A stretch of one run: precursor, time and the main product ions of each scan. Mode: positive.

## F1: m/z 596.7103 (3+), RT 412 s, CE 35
144.2556 / 17; 147.3397 / 27
147.3489 / 35; 147.3575 / 46
147.3658 / 30; 147.3752 / 19
156.8752 / 20; 163.3737 / 20
173.4625 / 58; 174.9184 / 23
177.1111 / 66; 184.5937 / 22
193.3429 / 18; 211.3313 / 19
220.8367 / 19; 221.1369 / 42
229.6500 / 21; 231.6357 / 20
255.2885 / 23; 330.4854 / 24
330.5528 / 23; 373.3083 / 23
402.2149 / 25; 428.3503 / 22
430.3827 / 22; 435.8417 / 21
473.0630 / 23; 579.4811 / 100
598.2836 / 27; 763.5409 / 25

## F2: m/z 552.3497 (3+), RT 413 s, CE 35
138.4115 / 8; 159.9241 / 8
173.4604 / 100; 177.1112 / 34
189.0863 / 9; 199.1242 / 14
221.1371 / 24; 221.6390 / 12
232.4182 / 10; 283.1746 / 9
331.4773 / 10; 346.1504 / 11
461.3112 / 10; 535.4556 / 25
585.4218 / 10; 1126.0892 / 11
1175.9448 / 11

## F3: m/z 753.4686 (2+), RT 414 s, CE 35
133.0853 / 100; 134.0883 / 12
153.2978 / 13; 155.6855 / 14
173.4605 / 50; 174.5180 / 14
177.1114 / 45; 191.4060 / 15
221.1372 / 18; 246.0035 / 13
260.2397 / 14; 268.6479 / 13
317.7487 / 17; 382.2182 / 15
504.3362 / 62; 622.2058 / 15
622.7590 / 16; 691.8311 / 15
737.0246 / 15; 745.4615 / 19
832.5521 / 16; 884.4566 / 17
913.0580 / 23; 1277.2405 / 18

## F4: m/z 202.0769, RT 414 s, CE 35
72.0803 / 11; 102.0908 / 4
103.0863 / 4; 202.0768 / 100

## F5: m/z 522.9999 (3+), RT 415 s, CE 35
133.0853 / 88; 136.0681 / 14
173.4618 / 100; 177.1114 / 57
180.7181 / 16; 206.1242 / 17
221.1380 / 33; 234.9155 / 22
298.8499 / 20; 441.0828 / 19
1393.3718 / 22; 1464.9581 / 23

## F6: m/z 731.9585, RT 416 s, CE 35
87.0441 / 16; 89.0599 / 100
98.0259 / 10; 133.0125 / 10
133.0862 / 56; 141.0150 / 13
177.1122 / 25; 221.1388 / 19
234.1643 / 12; 287.3132 / 13
516.3245 / 13

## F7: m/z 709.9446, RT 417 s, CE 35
87.0439 / 25; 89.0599 / 100
109.9000 / 13; 118.8708 / 12
133.0862 / 87; 177.1121 / 29
221.1394 / 13; 353.2182 / 21
460.3137 / 18; 496.2691 / 19
515.5682 / 12; 664.4589 / 22

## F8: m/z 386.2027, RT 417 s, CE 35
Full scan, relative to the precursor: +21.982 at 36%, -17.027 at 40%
62.0253 / 38; 86.0597 / 66
91.8672 / 36; 97.8739 / 33
123.1167 / 36; 131.0807 / 100
167.1624 / 33; 195.1141 / 35
261.1315 / 39; 306.7767 / 37
325.3279 / 67

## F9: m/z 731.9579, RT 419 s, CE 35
87.0441 / 26; 89.0598 / 100
133.0861 / 84; 139.9725 / 14
177.1121 / 16; 221.1388 / 23
468.9355 / 14; 517.3192 / 14
707.0634 / 15; 728.0881 / 17

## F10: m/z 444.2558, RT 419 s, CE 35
70.0647 / 66; 74.0734 / 18
168.0894 / 20; 170.0676 / 18
183.0755 / 53; 226.1178 / 21
254.1127 / 100; 291.9910 / 20
294.9761 / 17; 304.6667 / 18
311.1336 / 69; 382.1725 / 43

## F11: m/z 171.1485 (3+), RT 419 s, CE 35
70.3451 / 31; 73.0544 / 34
75.4162 / 32; 86.0959 / 67
95.0801 / 33; 107.6074 / 31
115.5146 / 42; 127.1221 / 43
142.1836 / 32; 147.3284 / 52
147.3358 / 32; 147.3476 / 53
147.3572 / 71; 147.3671 / 59
147.3757 / 37; 157.7678 / 33
159.5954 / 33; 173.1278 / 100
173.4582 / 73; 173.4656 / 43
173.9097 / 34; 270.5987 / 38
288.3132 / 34; 348.8458 / 36
450.9192 / 45

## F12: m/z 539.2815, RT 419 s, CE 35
77.9702 / 27; 85.0196 / 29
89.0592 / 100; 131.0480 / 29
133.0853 / 41; 139.9531 / 33
177.1108 / 32; 291.1754 / 34
314.0094 / 33; 330.8441 / 40
414.4876 / 35; 447.4014 / 35

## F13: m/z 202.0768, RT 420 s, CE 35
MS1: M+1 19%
56.9174 / 3; 59.0585 / 4
93.0458 / 3; 183.0502 / 3
202.0768 / 100

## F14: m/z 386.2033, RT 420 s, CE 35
86.0595 / 42; 87.0437 / 38
88.0228 / 28; 104.9871 / 31
131.0809 / 100; 325.3291 / 58
341.0737 / 45; 369.9589 / 36

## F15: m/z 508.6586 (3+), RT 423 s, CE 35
133.0853 / 39; 167.4210 / 8
173.4585 / 100; 177.1115 / 21
193.9176 / 9; 199.1244 / 17
200.4836 / 10; 211.7909 / 7
253.9449 / 10; 454.4644 / 9
491.4301 / 20; 554.5575 / 11
640.7851 / 10; 701.4389 / 11

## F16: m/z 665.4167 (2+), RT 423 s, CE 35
119.9863 / 12; 133.0852 / 100
136.6921 / 14; 147.3395 / 18
147.3481 / 25; 147.3585 / 32
147.3686 / 26; 147.3786 / 16
164.4472 / 13; 165.0500 / 15
173.4609 / 33; 175.0956 / 29
177.1113 / 32; 180.2211 / 15
214.0921 / 19; 221.1374 / 22
233.0939 / 16; 238.0635 / 18
341.3921 / 18; 482.4129 / 19
662.9072 / 20

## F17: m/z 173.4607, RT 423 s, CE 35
51.0694 / 75; 72.0802 / 100
85.0768 / 76; 102.9746 / 70
161.1957 / 86

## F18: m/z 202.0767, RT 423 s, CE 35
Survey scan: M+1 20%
55.5869 / 3; 58.8486 / 3
69.3168 / 4; 69.7159 / 3
70.5784 / 4; 71.4962 / 3
76.1209 / 3; 77.0916 / 4
78.7147 / 3; 146.4740 / 3
147.3400 / 3; 147.3512 / 4
147.3599 / 10; 147.3691 / 5
147.3797 / 4; 173.4610 / 8
202.0769 / 100

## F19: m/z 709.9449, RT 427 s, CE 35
87.0440 / 18; 89.0599 / 100
133.0863 / 81; 140.9432 / 12
177.1122 / 23; 221.1391 / 24
302.3464 / 13; 336.7501 / 11
353.2201 / 13; 386.8326 / 12
496.2698 / 17; 664.4578 / 21

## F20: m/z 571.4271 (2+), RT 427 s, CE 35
109.9491 / 6; 111.9916 / 6
133.0853 / 39; 148.6642 / 7
150.4404 / 8; 152.1182 / 9
173.4608 / 100; 177.1111 / 12
258.7356 / 9; 325.6180 / 9
328.9856 / 9; 341.3416 / 11
361.3810 / 9; 377.3980 / 9
574.9256 / 10; 1133.5360 / 11

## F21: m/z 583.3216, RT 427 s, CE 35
77.1124 / 10; 87.0434 / 16
89.0591 / 21; 133.0852 / 16
136.0749 / 9; 152.1426 / 32
171.0702 / 9; 209.7996 / 9
218.1525 / 13; 282.2776 / 21
287.0113 / 9; 315.2038 / 9
348.6804 / 11; 473.8199 / 10
500.9445 / 8; 583.3221 / 100

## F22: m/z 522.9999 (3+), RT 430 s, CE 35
132.3611 / 7; 133.0853 / 32
138.4653 / 8; 147.4803 / 10
148.4601 / 9; 164.8886 / 7
173.4597 / 100; 177.1114 / 25
189.6488 / 8; 218.0151 / 9
221.1376 / 23; 224.4421 / 9
245.2725 / 11; 275.6856 / 10
280.6754 / 11; 385.1102 / 11
480.3675 / 12; 510.6337 / 10
521.1603 / 11; 947.8196 / 10
1448.0325 / 12

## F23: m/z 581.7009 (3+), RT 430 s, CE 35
147.3460 / 59; 147.3545 / 82
147.3625 / 79; 147.3715 / 56
147.3796 / 47; 168.8243 / 32
169.5984 / 29; 169.6567 / 35
173.4585 / 81; 315.4866 / 43
537.5350 / 100; 1584.3077 / 62
1726.5610 / 48

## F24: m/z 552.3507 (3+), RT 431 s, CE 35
138.9808 / 9; 173.4624 / 100
177.1114 / 22; 180.6399 / 11
184.5482 / 9; 214.4845 / 10
221.1374 / 15; 223.9075 / 9
253.4601 / 11; 368.7078 / 11
409.2073 / 12; 535.4535 / 22
545.6507 / 10

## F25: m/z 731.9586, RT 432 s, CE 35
87.0439 / 29; 89.0599 / 100
103.8736 / 13; 131.0708 / 15
133.0863 / 69; 171.0997 / 13
177.1128 / 37; 221.1387 / 21
227.9204 / 13; 304.2597 / 13
501.9677 / 13; 512.1361 / 14
660.0383 / 17

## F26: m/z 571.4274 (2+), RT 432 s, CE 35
109.0605 / 16; 110.1037 / 17
112.2634 / 18; 116.3935 / 17
117.2141 / 19; 133.0852 / 100
134.0886 / 24; 147.3361 / 36
147.3442 / 33; 147.3550 / 40
147.3633 / 38; 147.3734 / 30
147.3824 / 30; 166.9030 / 25
173.4588 / 47; 173.4661 / 24
177.1109 / 57; 195.8608 / 25
285.5570 / 31; 304.3731 / 30
339.1644 / 29; 360.1009 / 26

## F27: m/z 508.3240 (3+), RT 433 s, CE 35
132.2838 / 23; 133.0852 / 100
144.1210 / 27; 147.3411 / 33
147.3491 / 60; 147.3589 / 64
147.3674 / 50; 147.3775 / 33
147.3858 / 30; 150.1971 / 26
157.8776 / 30; 173.4599 / 79
177.1113 / 66; 208.3766 / 32
395.2684 / 35; 491.4302 / 51
775.8719 / 32

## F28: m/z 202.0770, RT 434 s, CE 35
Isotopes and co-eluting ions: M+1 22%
83.8944 / 3; 90.9215 / 3
140.0447 / 3; 143.1331 / 3
202.0768 / 100

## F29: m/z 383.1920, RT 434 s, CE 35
70.0648 / 51; 112.0752 / 73
140.0700 / 71; 173.0914 / 100
211.1068 / 54; 268.1269 / 32

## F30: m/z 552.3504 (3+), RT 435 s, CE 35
167.0912 / 8; 173.4629 / 100
173.8418 / 8; 177.1118 / 18
178.0698 / 8; 181.5528 / 8
181.6054 / 7; 182.5241 / 9
199.1246 / 11; 204.5093 / 10
221.1381 / 12; 274.8879 / 10
286.0659 / 9; 535.4562 / 13
613.9668 / 10; 847.2588 / 10
860.5743 / 11

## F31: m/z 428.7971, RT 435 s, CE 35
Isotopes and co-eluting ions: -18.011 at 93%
86.0957 / 95; 94.0146 / 100
96.9748 / 89; 103.0388 / 93
114.8528 / 84; 170.1858 / 98
265.7920 / 92; 334.3959 / 98

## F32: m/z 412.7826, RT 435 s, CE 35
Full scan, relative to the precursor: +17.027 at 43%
86.0105 / 41; 86.1851 / 42
95.2540 / 40; 99.8302 / 40
100.3159 / 45; 122.0235 / 40
124.2496 / 44; 145.9565 / 41
147.3385 / 62; 147.3498 / 49
147.3589 / 73; 147.3703 / 47
147.3776 / 44; 166.5555 / 52
173.4586 / 100; 190.2842 / 46
236.5459 / 42; 273.5033 / 42
322.6385 / 47

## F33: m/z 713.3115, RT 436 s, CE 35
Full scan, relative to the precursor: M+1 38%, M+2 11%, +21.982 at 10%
89.0599 / 9; 91.0541 / 5
104.8786 / 3; 111.0841 / 3
112.1263 / 3; 119.0494 / 4
133.0861 / 5; 136.0761 / 100
160.0753 / 3; 165.0548 / 4
165.8770 / 3; 177.1024 / 4
182.0810 / 6; 188.0710 / 4
197.1286 / 7; 205.0976 / 4
223.1086 / 15; 225.1235 / 5
239.1034 / 5; 251.1023 / 4
294.1459 / 7; 312.1568 / 10
321.6554 / 3; 361.8059 / 3
402.1676 / 7; 429.2151 / 16
447.2263 / 16; 457.2110 / 19
475.2205 / 18; 489.1963 / 5
498.6808 / 4; 532.2410 / 17
550.1852 / 3; 580.0842 / 4
608.9000 / 4; 618.3263 / 3

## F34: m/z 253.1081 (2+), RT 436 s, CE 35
69.2808 / 5; 80.8016 / 4
84.6170 / 5; 89.0893 / 5
98.0957 / 8; 98.9835 / 9
101.0941 / 21; 104.8746 / 5
125.1068 / 26; 128.0255 / 17
142.1329 / 10; 153.0207 / 58
156.9170 / 5; 160.6899 / 4
167.1282 / 6; 170.0473 / 100
171.0504 / 6; 173.4623 / 24
177.1009 / 20; 184.1551 / 17
195.0427 / 10; 200.8136 / 5
215.0377 / 4; 218.2725 / 5
222.9283 / 4; 253.1078 / 10
289.4278 / 5; 312.0845 / 5
319.1429 / 6; 336.1686 / 9
355.9845 / 5; 452.6088 / 5
471.5082 / 5

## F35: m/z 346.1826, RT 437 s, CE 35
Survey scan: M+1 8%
60.0552 / 100; 63.0567 / 5
75.0257 / 11; 93.0362 / 5
96.8824 / 5; 201.9070 / 4
304.2286 / 10; 323.2469 / 5

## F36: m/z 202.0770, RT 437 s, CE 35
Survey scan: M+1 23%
86.0961 / 6; 104.1336 / 3
110.0889 / 3; 117.9427 / 3
202.0768 / 100

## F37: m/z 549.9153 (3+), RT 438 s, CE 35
136.0751 / 100; 144.3589 / 3
147.3247 / 3; 147.3426 / 3
147.3509 / 6; 147.3607 / 7
147.3692 / 5; 147.3783 / 5
148.2635 / 3; 173.4632 / 6
176.0690 / 3; 177.1100 / 4
188.5738 / 3; 197.1276 / 7
198.6359 / 3; 205.0965 / 10
223.1068 / 36; 225.1232 / 6
239.1019 / 16; 251.1019 / 8
294.1440 / 8; 312.1539 / 8
326.1335 / 11; 429.2125 / 27
447.2228 / 28; 457.2073 / 29
475.2177 / 27; 537.6127 / 4
595.2384 / 4; 830.0878 / 4
861.6720 / 5; 1518.3612 / 5

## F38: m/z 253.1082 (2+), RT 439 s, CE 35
73.7928 / 14; 74.4209 / 17
86.7520 / 14; 89.9760 / 16
101.0941 / 26; 103.8751 / 14
108.5179 / 13; 124.2053 / 18
125.1066 / 25; 137.0956 / 15
153.0208 / 88; 162.8247 / 14
170.0472 / 100; 173.4560 / 85
173.4657 / 83; 177.1012 / 28
184.1548 / 24; 224.2927 / 18
279.4779 / 17; 309.4297 / 16
329.8095 / 15; 406.2540 / 17

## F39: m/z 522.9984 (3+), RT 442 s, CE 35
133.0852 / 100; 143.9724 / 32
145.1311 / 28; 145.5703 / 29
147.2882 / 36; 147.3371 / 49
147.3461 / 44; 147.3549 / 76
147.3629 / 52; 147.3723 / 54
147.3803 / 43; 148.6448 / 30
152.8441 / 29; 173.4583 / 81
177.1115 / 76; 215.0701 / 38
243.6633 / 34; 259.9892 / 34
265.1631 / 53; 306.0109 / 40
309.2558 / 45; 366.4674 / 41
1362.2991 / 45

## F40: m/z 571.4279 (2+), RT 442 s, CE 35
111.0800 / 19; 114.6978 / 21
121.3040 / 19; 133.0850 / 100
133.8728 / 22; 143.3787 / 24
147.3380 / 20; 147.3488 / 44
147.3585 / 44; 147.3677 / 35
147.3770 / 35; 166.6834 / 27
173.4609 / 55; 177.1117 / 32
186.1125 / 28; 187.5713 / 27
196.2454 / 24; 204.5229 / 29
209.5712 / 31; 209.8876 / 27
221.1368 / 36; 255.9405 / 30
342.9636 / 30; 357.3961 / 32
459.7683 / 29; 515.2098 / 46
868.8863 / 38; 950.4426 / 34

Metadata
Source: Homo sapiens
Acquired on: Obitrap ID-X Tribrid
Run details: method: HILIC, positive ESI, metabolomics; material: tibial bone; clinical group: deceased body donor; decomposition stage: Fresh; time: 2-10 days (fresh, pre-placement)
Project: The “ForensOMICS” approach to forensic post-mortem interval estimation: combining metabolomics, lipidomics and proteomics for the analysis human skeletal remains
